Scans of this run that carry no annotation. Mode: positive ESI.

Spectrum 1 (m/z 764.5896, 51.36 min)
[184.0024, 10]
[577.6068, 4]
[578.5908, 5]
[579.6605, 24]
[623.5891, 100]
[624.2678, 3]
[666.5987, 10]
[706.6324, 46]

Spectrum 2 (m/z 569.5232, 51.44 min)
[293.1917, 8]
[329.6713, 8]
[340.0866, 8]
[385.3154, 8]
[408.4033, 8]
[428.3171, 10]
[429.1783, 11]
[430.1998, 13]
[447.4352, 10]
[483.6547, 15]
[487.4859, 9]
[497.5435, 8]
[510.5395, 9]
[511.6102, 44]
[512.4574, 18]
[513.4172, 20]
[524.5230, 21]
[533.5841, 14]
[535.4924, 23]
[551.5248, 59]
[552.5426, 100]
[560.3223, 10]

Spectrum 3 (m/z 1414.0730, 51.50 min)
[706.6877, 88]
[707.5715, 100]
[708.5415, 19]
[720.6307, 13]
[721.6141, 15]
[722.5966, 3]
[889.6493, 5]
[890.6882, 8]
[1354.0831, 4]

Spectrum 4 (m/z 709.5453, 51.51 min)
[124.9996, 2]
[184.0732, 100]
[185.0767, 34]
[186.0775, 25]
[187.0810, 3]

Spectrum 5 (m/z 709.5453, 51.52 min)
[183.9703, 100]
[184.9571, 38]
[185.9498, 22]
[187.0196, 2]

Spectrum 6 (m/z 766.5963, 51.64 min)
[146.9818, 8]
[184.0732, 100]
[185.0769, 10]
[186.0774, 3]
[340.2924, 2]
[561.4860, 4]
[583.4697, 11]
[625.5103, 13]
[668.4598, 5]
[707.4603, 5]

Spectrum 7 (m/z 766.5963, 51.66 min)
[183.9917, 19]
[184.9709, 2]
[583.6306, 6]
[623.6489, 9]
[624.7193, 14]
[625.6123, 100]
[626.2626, 4]
[668.5234, 7]
[707.5276, 50]
[708.6536, 52]
[748.5757, 5]

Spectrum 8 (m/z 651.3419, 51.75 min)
[181.1209, 2]
[183.1472, 2]
[197.1432, 2]
[277.3070, 11]
[295.2596, 90]
[322.0134, 48]
[341.3501, 13]
[367.2900, 3]
[595.6254, 3]
[631.8225, 4]
[632.7772, 5]
[633.7354, 30]
[634.3787, 100]

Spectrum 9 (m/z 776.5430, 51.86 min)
[184.0031, 6]
[577.5837, 44]
[591.6003, 100]
[635.5605, 22]
[758.6569, 3]

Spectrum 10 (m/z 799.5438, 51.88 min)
[341.3189, 2]
[433.2832, 5]
[441.3595, 2]
[443.3390, 3]
[459.3192, 65]
[461.3126, 100]
[462.3513, 2]
[487.3326, 6]
[614.6093, 4]
[781.6222, 20]

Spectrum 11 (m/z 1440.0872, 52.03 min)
[706.6237, 86]
[707.5757, 93]
[708.5515, 16]
[720.5953, 12]
[721.5901, 14]
[722.6278, 3]
[732.6469, 88]
[733.5779, 100]
[734.5324, 20]
[746.6168, 12]
[747.6159, 17]
[748.6273, 3]
[889.6611, 5]
[890.6534, 6]
[915.6031, 5]
[916.6350, 6]
[1380.0398, 8]
[1381.0297, 4]

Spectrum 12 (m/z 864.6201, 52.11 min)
[184.0730, 23]
[186.2387, 3]
[256.2626, 5]
[266.2821, 6]
[283.0191, 3]
[284.2944, 24]
[290.9623, 3]
[302.3041, 7]
[318.8903, 3]
[322.9337, 3]
[347.0619, 3]
[466.0159, 3]
[504.5188, 4]
[522.5236, 100]
[540.5369, 8]
[587.2269, 3]
[627.4082, 3]
[631.3198, 3]
[631.7647, 3]
[679.5632, 6]

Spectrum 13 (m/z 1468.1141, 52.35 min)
[98.9836, 4]
[124.9997, 14]
[155.0868, 2]
[184.0731, 100]
[185.0766, 23]
[186.0780, 8]
[224.8454, 2]
[248.3080, 2]
[276.2836, 2]
[331.6688, 3]
[652.2177, 3]
[690.9587, 2]
[877.5526, 2]
[915.5333, 3]
[935.5821, 2]
[1118.4630, 2]
[1231.1328, 2]
[1256.0034, 2]
[1285.9316, 3]
[1361.1873, 2]

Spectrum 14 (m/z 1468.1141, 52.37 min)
[732.7149, 36]
[733.6974, 87]
[734.6826, 100]
[735.6829, 73]
[736.6992, 31]
[746.6665, 5]
[747.7078, 15]
[748.6637, 17]
[749.6868, 10]
[750.7220, 5]
[820.8414, 3]
[916.7402, 5]
[917.7478, 6]
[918.8773, 6]
[919.8737, 2]
[1408.2554, 4]
[1409.2659, 7]

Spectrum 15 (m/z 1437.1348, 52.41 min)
[705.6757, 67]
[719.7587, 5]
[732.6603, 99]
[733.7716, 2]
[746.6729, 9]
[915.7241, 100]
[916.7123, 2]

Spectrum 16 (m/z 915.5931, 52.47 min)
[104.1067, 5]
[184.0731, 100]
[297.2576, 4]
[315.2683, 8]
[341.3044, 11]
[371.2935, 12]
[655.5659, 7]
[732.5530, 4]

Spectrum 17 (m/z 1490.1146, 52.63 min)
[732.6136, 88]
[746.6420, 13]
[758.6310, 100]
[772.6820, 15]
[915.6423, 5]
[941.6523, 6]
[1431.1416, 6]

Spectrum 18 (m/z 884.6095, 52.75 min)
[184.0729, 45]
[276.9941, 14]
[303.1500, 16]
[441.3453, 10]
[482.3844, 17]
[490.2943, 10]
[504.5237, 10]
[538.5875, 12]
[602.0542, 23]
[605.6248, 28]
[630.3542, 26]
[685.5049, 19]
[726.5869, 10]
[742.7640, 23]
[784.5983, 23]
[797.3204, 17]
[823.7557, 11]
[824.5949, 83]
[825.5248, 10]
[826.7043, 12]
[866.6328, 100]
[867.6913, 32]

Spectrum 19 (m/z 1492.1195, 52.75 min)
[98.9835, 3]
[124.9995, 13]
[184.0730, 100]
[185.0765, 12]
[399.7673, 2]

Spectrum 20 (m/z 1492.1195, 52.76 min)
[732.6064, 70]
[733.6128, 84]
[734.6015, 30]
[746.6315, 10]
[747.6354, 16]
[748.6421, 3]
[758.6366, 70]
[759.6471, 100]
[760.6357, 35]
[772.6907, 9]
[773.6152, 14]
[774.6678, 6]
[915.6921, 5]
[916.6387, 6]
[941.7217, 3]
[942.6533, 5]
[943.7881, 2]
[1432.1846, 6]
[1433.0963, 7]

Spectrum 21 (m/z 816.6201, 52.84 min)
[184.0948, 18]
[603.7175, 5]
[605.6460, 20]
[617.6786, 6]
[629.6282, 16]
[630.7881, 21]
[631.6492, 100]
[675.7282, 3]
[718.6122, 8]
[757.6418, 6]
[758.6992, 29]
[798.7947, 7]
[799.7373, 4]

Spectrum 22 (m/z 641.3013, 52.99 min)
[249.2989, 4]
[267.2424, 59]
[340.0214, 29]
[622.6905, 6]
[623.7114, 19]
[624.3453, 100]

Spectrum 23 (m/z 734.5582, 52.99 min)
[184.0383, 100]
[185.0187, 30]
[186.0121, 11]
[350.2659, 3]

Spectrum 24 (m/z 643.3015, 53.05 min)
[267.2901, 36]
[268.3269, 10]
[269.3287, 8]
[285.2960, 3]
[303.3304, 2]
[340.0189, 6]
[341.4065, 7]
[342.1283, 8]
[359.3780, 3]
[623.7676, 2]
[625.0316, 8]
[626.2896, 100]

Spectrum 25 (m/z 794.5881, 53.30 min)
[183.9898, 100]
[184.9770, 13]
[186.0077, 6]
[403.3627, 4]
[605.7473, 7]
[606.7269, 8]
[607.6572, 44]
[608.6904, 20]
[609.7573, 52]
[611.5668, 11]
[612.5142, 5]
[614.7457, 6]
[636.6403, 6]
[651.5833, 15]
[652.6513, 9]
[653.6373, 63]
[671.6138, 13]
[735.5872, 22]
[736.6146, 14]
[751.3670, 7]
[759.7839, 4]
[776.7551, 7]

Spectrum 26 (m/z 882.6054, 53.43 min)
[183.9147, 4]
[308.0222, 29]
[361.0970, 5]
[478.4169, 3]
[480.4197, 5]
[502.3914, 28]
[503.4959, 9]
[504.4072, 6]
[505.3808, 6]
[528.5149, 4]
[575.5527, 7]
[577.3646, 3]
[605.7246, 5]
[626.4554, 18]
[702.5947, 3]
[759.7514, 3]
[795.4664, 6]
[822.5421, 100]
[823.5554, 8]
[830.6942, 3]
[848.9764, 3]
[864.8369, 10]

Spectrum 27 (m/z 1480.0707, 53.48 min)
[720.5923, 62]
[721.6370, 83]
[722.6808, 40]
[733.6774, 7]
[734.6306, 15]
[735.6901, 14]
[736.7718, 3]
[746.6504, 3]
[747.5242, 8]
[758.6292, 66]
[759.7001, 100]
[760.6415, 48]
[772.7407, 10]
[773.6671, 15]
[774.7426, 7]
[843.7081, 2]
[845.8191, 4]
[904.9072, 6]
[905.7109, 4]
[942.7356, 6]
[1420.2303, 4]
[1421.0565, 5]

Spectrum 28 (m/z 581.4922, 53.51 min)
[135.0702, 4]
[145.1732, 4]
[149.0529, 4]
[159.1428, 6]
[173.1534, 4]
[185.0740, 12]
[201.1091, 10]
[225.1057, 4]
[261.2265, 6]
[265.2224, 5]
[267.1940, 11]
[279.2901, 100]
[283.2383, 11]
[285.2447, 5]
[313.3837, 5]
[489.5827, 11]
[507.6041, 6]
[525.3828, 16]
[545.5350, 7]
[562.6225, 7]
[563.6403, 40]
[564.4913, 9]

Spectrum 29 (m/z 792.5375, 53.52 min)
[184.0054, 28]
[605.6743, 10]
[606.7082, 17]
[607.6553, 60]
[649.6460, 10]
[650.6654, 57]
[651.6165, 100]

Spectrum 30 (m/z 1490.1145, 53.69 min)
[706.6322, 2]
[731.9270, 5]
[732.6169, 92]
[746.7233, 14]
[758.6344, 100]
[772.6279, 16]
[915.6384, 6]
[941.6909, 7]
[1431.1628, 7]

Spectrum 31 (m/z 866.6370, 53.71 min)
[370.3580, 2]
[600.5747, 3]
[612.6816, 3]
[614.8052, 2]
[654.7515, 3]
[655.8967, 2]
[656.7860, 13]
[668.7059, 5]
[681.8048, 3]
[682.6984, 37]
[683.5673, 3]
[684.5355, 3]
[705.0494, 3]
[808.4819, 23]
[809.6717, 100]
[810.3346, 6]
[824.2029, 3]
[831.7560, 2]
[832.4828, 2]
[849.8982, 16]

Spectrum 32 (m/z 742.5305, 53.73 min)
[95.0852, 3]
[109.1010, 2]
[124.9997, 2]
[146.9817, 17]
[184.0732, 100]
[203.1796, 3]
[204.1826, 2]
[313.2737, 11]
[314.2771, 15]
[315.2798, 7]
[537.4874, 10]
[559.4688, 12]
[599.5032, 3]
[600.5069, 4]
[601.5099, 32]
[683.4616, 5]

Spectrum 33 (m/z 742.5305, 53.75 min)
[184.0040, 8]
[559.5466, 3]
[599.6483, 10]
[600.7845, 21]
[601.5627, 100]
[683.5046, 23]

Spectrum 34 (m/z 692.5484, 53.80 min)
[184.0732, 100]
[185.0768, 22]
[186.0776, 9]
[252.2680, 3]
[692.5520, 19]

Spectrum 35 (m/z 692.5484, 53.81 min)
[184.0086, 100]
[184.9939, 25]
[185.9979, 8]
[450.3194, 3]
[451.3588, 5]
[452.4337, 2]

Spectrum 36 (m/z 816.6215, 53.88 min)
[97.1003, 3]
[121.1011, 2]
[124.9993, 2]
[184.0731, 100]
[605.5486, 8]
[631.5644, 28]
[718.4892, 12]

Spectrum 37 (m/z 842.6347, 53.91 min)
[183.9625, 39]
[631.5999, 2]
[643.7028, 3]
[655.6136, 11]
[656.6671, 16]
[657.6235, 100]
[658.3608, 2]
[783.5150, 6]
[784.6448, 16]
[824.8498, 4]

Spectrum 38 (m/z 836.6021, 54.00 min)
[183.9527, 100]
[184.9459, 25]
[185.9751, 8]
[651.5931, 95]
[738.6165, 2]
[749.4967, 5]
[754.5820, 4]

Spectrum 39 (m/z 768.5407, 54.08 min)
[91.0539, 2]
[95.0853, 4]
[109.1011, 2]
[119.0855, 2]
[146.9818, 21]
[184.0734, 83]
[185.0771, 4]
[203.1796, 4]
[204.1829, 2]
[265.2528, 2]
[266.2562, 2]
[339.2893, 14]
[340.2928, 20]
[341.2957, 10]
[563.5036, 12]
[585.4850, 28]
[625.5190, 8]
[626.5220, 12]
[627.5258, 100]
[670.4752, 10]
[709.4777, 16]
[768.5512, 9]

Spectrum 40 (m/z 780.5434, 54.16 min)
[146.9816, 16]
[184.0731, 100]
[575.5030, 9]
[597.4843, 32]
[721.4767, 19]
[780.5475, 11]

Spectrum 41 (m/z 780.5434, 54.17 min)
[184.0325, 20]
[597.6097, 16]
[721.5780, 100]
[722.3051, 3]

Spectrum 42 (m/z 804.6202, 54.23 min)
[605.6315, 100]
[649.5914, 19]
[745.5792, 8]
[746.6397, 14]

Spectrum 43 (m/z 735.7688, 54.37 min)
[184.0131, 3]
[350.2864, 23]
[361.2979, 10]
[368.4474, 100]
[369.4404, 95]
[376.3091, 48]
[378.3102, 5]
[387.3251, 11]
[595.5778, 2]
[718.6221, 11]

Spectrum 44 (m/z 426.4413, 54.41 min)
[93.0815, 5]
[119.0260, 6]
[130.8914, 4]
[134.9708, 6]
[137.0298, 5]
[229.2084, 7]
[231.1711, 7]
[258.2874, 4]
[296.3022, 25]
[301.3491, 5]
[340.3823, 5]
[354.3930, 7]
[367.3316, 17]
[368.7066, 6]
[370.3737, 13]
[384.3674, 12]
[391.3963, 11]
[394.7690, 6]
[396.4768, 7]
[397.3566, 10]
[398.4239, 5]
[408.4908, 100]

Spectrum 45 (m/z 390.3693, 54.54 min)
[109.1029, 5]
[113.9496, 6]
[191.1876, 7]
[260.0726, 5]
[261.8445, 6]
[292.2996, 100]
[293.3022, 9]
[330.9597, 11]
[390.3715, 70]

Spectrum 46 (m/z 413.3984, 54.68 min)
[96.9885, 2]
[109.1103, 3]
[241.2007, 3]
[255.2050, 5]
[283.2664, 2]
[297.2986, 2]
[301.1679, 3]
[339.3343, 3]
[341.3750, 12]
[395.4288, 100]

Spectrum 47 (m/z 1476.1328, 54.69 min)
[690.8340, 2]
[691.7969, 5]
[692.6675, 100]
[693.8032, 2]
[706.6838, 12]
[716.6894, 7]
[717.7065, 7]
[718.7189, 11]
[730.7123, 2]
[758.6613, 11]
[759.7018, 9]
[760.7856, 6]
[784.6934, 93]
[785.6847, 6]
[798.7114, 19]
[875.6178, 5]
[967.7358, 12]
[1417.2850, 8]

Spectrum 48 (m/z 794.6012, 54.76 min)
[183.9897, 100]
[184.9864, 19]
[186.0034, 3]
[611.5891, 9]
[653.7021, 2]
[735.5746, 55]

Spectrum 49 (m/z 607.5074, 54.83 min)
[134.9611, 3]
[195.1623, 2]
[196.9921, 3]
[199.1310, 3]
[223.1261, 2]
[224.9742, 3]
[227.1511, 3]
[249.2068, 3]
[261.2065, 3]
[265.1918, 5]
[266.2073, 4]
[267.2378, 5]
[277.1949, 4]
[279.2249, 100]
[281.2207, 2]
[291.2042, 4]
[293.2016, 3]
[309.2936, 6]
[311.2894, 4]
[327.1940, 4]
[551.3468, 18]
[589.5377, 15]

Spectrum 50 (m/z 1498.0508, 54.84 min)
[690.6514, 9]
[705.7870, 12]
[706.7275, 12]
[716.6531, 26]
[730.8871, 8]
[732.1252, 9]
[732.7568, 76]
[746.7082, 7]
[766.6834, 100]
[780.6957, 10]
[782.7025, 14]
[792.7529, 49]
[793.7141, 10]
[794.8070, 10]
[796.7596, 14]
[806.7175, 8]
[808.7875, 10]
[822.7750, 6]
[915.8921, 15]
[975.9297, 9]
[976.8552, 7]
[1439.1202, 12]

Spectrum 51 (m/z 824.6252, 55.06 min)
[183.9945, 66]
[185.0001, 29]
[186.0319, 10]
[222.1104, 4]
[366.3765, 3]
[389.4760, 6]
[464.3648, 32]
[491.3933, 2]
[530.5372, 3]
[556.5498, 3]
[611.6861, 3]
[625.6790, 31]
[627.7812, 5]
[639.6502, 100]
[683.6682, 7]
[726.5918, 5]
[737.7331, 3]
[742.7133, 14]
[765.6157, 14]
[766.7125, 38]
[806.7833, 20]
[807.9411, 3]

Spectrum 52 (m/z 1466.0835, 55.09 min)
[692.6705, 17]
[693.7550, 35]
[694.6940, 16]
[718.6638, 77]
[719.6763, 100]
[720.6284, 65]
[732.5087, 30]
[733.5306, 10]
[734.7137, 20]
[746.6508, 42]
[747.6171, 84]
[748.7209, 48]
[760.7101, 10]
[761.6595, 17]
[762.6901, 10]
[773.7484, 19]
[774.7285, 7]
[902.8354, 6]
[917.7479, 6]
[930.7639, 6]
[931.8523, 8]
[1407.1926, 18]

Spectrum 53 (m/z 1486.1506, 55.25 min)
[717.7714, 4]
[718.6217, 86]
[719.6263, 9]
[720.6544, 3]
[732.6351, 13]
[742.6338, 9]
[743.6301, 5]
[744.6528, 10]
[766.6317, 5]
[767.7835, 10]
[768.6449, 100]
[769.6134, 5]
[770.6650, 2]
[782.6529, 15]
[901.6995, 7]
[951.7136, 9]
[1427.1083, 7]

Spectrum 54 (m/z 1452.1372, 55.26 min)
[692.7407, 2]
[716.8394, 4]
[717.9413, 7]
[718.7314, 100]
[719.6769, 7]
[732.7468, 11]
[734.6698, 68]
[735.6440, 8]
[748.7115, 14]
[901.7694, 3]
[917.7860, 9]
[1393.2346, 5]

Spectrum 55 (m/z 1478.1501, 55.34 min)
[716.6915, 3]
[717.8549, 6]
[718.6169, 100]
[732.5981, 14]
[734.6052, 20]
[735.6675, 5]
[742.6397, 5]
[743.6328, 8]
[744.6055, 29]
[748.5741, 3]
[758.6915, 3]
[760.6098, 72]
[761.6268, 4]
[774.5893, 14]
[901.7274, 3]
[917.7544, 2]
[943.6630, 12]
[1419.1124, 7]

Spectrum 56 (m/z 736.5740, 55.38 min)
[184.0076, 100]
[184.9952, 29]
[185.9987, 11]

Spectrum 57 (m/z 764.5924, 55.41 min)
[124.9995, 8]
[127.0039, 3]
[184.0731, 100]
[185.0767, 43]
[186.0774, 44]
[187.0809, 10]

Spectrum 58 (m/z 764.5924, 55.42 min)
[184.0449, 100]
[185.0400, 44]
[186.0215, 43]
[187.0215, 11]
[705.6178, 21]

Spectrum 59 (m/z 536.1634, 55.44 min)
[147.0656, 17]
[149.0448, 44]
[167.0554, 5]
[221.0843, 13]
[223.0637, 11]
[225.0432, 3]
[239.0949, 4]
[281.0511, 100]
[299.0616, 62]
[326.9659, 13]
[341.0175, 16]
[344.9765, 15]
[355.0700, 3]
[359.0284, 10]
[415.0367, 50]
[503.1064, 2]

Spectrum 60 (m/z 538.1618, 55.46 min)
[147.0654, 25]
[149.0447, 80]
[150.0437, 10]
[151.0415, 19]
[167.0553, 8]
[221.0842, 16]
[223.0653, 12]
[281.0509, 88]
[282.0515, 42]
[283.0482, 100]
[299.0615, 53]
[300.0618, 26]
[301.0588, 62]
[326.9653, 11]
[328.9628, 17]
[343.0152, 20]
[344.9755, 9]
[346.9737, 23]
[361.0262, 14]
[415.0362, 10]
[416.0369, 13]
[417.0344, 77]

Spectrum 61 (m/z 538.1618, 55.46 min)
[281.0273, 7]
[282.0121, 4]
[283.0225, 10]
[301.0419, 2]
[505.0882, 37]
[520.5504, 9]
[521.1827, 100]

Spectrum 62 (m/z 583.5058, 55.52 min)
[135.1088, 3]
[149.0451, 3]
[157.0318, 3]
[187.1271, 4]
[189.1321, 4]
[201.1884, 6]
[203.1505, 10]
[261.2111, 4]
[267.2180, 7]
[269.2126, 18]
[271.2706, 5]
[277.2882, 6]
[279.2408, 100]
[281.2114, 3]
[285.1966, 12]
[287.3028, 6]
[425.4707, 5]
[491.5181, 20]
[509.5622, 7]
[527.5109, 8]
[547.5792, 6]
[565.5697, 30]

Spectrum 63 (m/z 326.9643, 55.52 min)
[311.9414, 1]
[326.9654, 100]

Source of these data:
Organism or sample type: Homo sapiens
MS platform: LTQ Orbitrap Velos
Sample: method: lipidomics, positive mode; time: 18 hours; treatment: mock infection; material: Calu-3 2B4 cells
Title: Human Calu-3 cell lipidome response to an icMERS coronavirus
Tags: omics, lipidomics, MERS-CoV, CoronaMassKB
